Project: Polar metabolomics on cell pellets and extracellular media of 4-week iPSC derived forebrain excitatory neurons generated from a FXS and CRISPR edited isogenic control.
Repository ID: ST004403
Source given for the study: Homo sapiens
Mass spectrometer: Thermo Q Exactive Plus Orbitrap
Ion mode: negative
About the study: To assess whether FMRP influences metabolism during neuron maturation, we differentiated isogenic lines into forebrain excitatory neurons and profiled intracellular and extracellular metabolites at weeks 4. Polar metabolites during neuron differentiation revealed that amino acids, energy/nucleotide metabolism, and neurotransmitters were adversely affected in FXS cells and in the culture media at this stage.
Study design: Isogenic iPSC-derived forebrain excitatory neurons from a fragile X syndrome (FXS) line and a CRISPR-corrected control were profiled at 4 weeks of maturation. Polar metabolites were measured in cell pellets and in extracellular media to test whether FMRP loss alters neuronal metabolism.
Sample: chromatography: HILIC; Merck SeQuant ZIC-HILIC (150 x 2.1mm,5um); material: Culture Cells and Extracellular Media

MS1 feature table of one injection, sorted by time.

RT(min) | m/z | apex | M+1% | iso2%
15.68 | 215.068 | 8.6e4 | - | -
15.68 | 201.089 | 8.6e4 | - | -
15.68 | 121.059 | 8.4e4 | - | -
15.68 | 257.080 | 8.4e4 | - | -
15.68 | 151.070 | 8.4e4 | - | -
15.68 | 239.069 | 8.4e4 | - | -
15.68 | 188.065 | 8.3e4 | - | -
15.68 | 123.066 | 8.1e4 | - | -
15.68 | 161.035 | 8.1e4 | - | -
15.68 | 271.095 | 8.0e4 | - | -
15.68 | 206.057 | 7.7e4 | - | -
15.70 | 187.073 | 7.8e4 | - | -
15.73 | 117.020 | 2.7e5 | - | -
15.73 | 194.057 | 1.2e5 | - | -
15.73 | 206.068 | 1.1e5 | - | -
15.73 | 146.046 | 9.7e4 | - | -
15.73 | 186.067 | 9.1e4 | - | -
15.73 | 92.013 | 8.1e4 | - | -
15.75 | 267.100 | 1.3e5 | - | -
15.75 | 131.043 | 8.6e4 | - | -
15.75 | 186.041 | 8.3e4 | - | -
15.80 | 172.970 | 8.0e4 | - | -
15.82 | 117.019 | 3.0e5 | - | -
15.85 | 151.039 | 9.4e4 | - | -
15.87 | 151.075 | 9.0e4 | - | -
15.87 | 106.048 | 7.6e4 | - | -
15.90 | 174.030 | 9.4e4 | - | -
15.90 | 188.046 | 8.7e4 | - | -
15.90 | 124.014 | 7.7e4 | - | -
15.94 | 215.057 | 8.6e4 | - | -
15.94 | 215.068 | 8.3e4 | - | -
15.94 | 181.051 | 7.6e4 | - | -
16.04 | 286.923 | 1.1e5 | - | -
16.04 | 208.097 | 8.0e4 | - | -
16.07 | 262.908 | 8.3e4 | - | -
16.14 | 166.956 | 7.9e4 | - | -
16.16 | 74.992 | 1.9e5 | - | -
16.16 | 246.930 | 1.6e5 | 6 | -
16.16 | 220.084 | 1.4e5 | - | -
16.16 | 244.906 | 1.3e5 | - | -
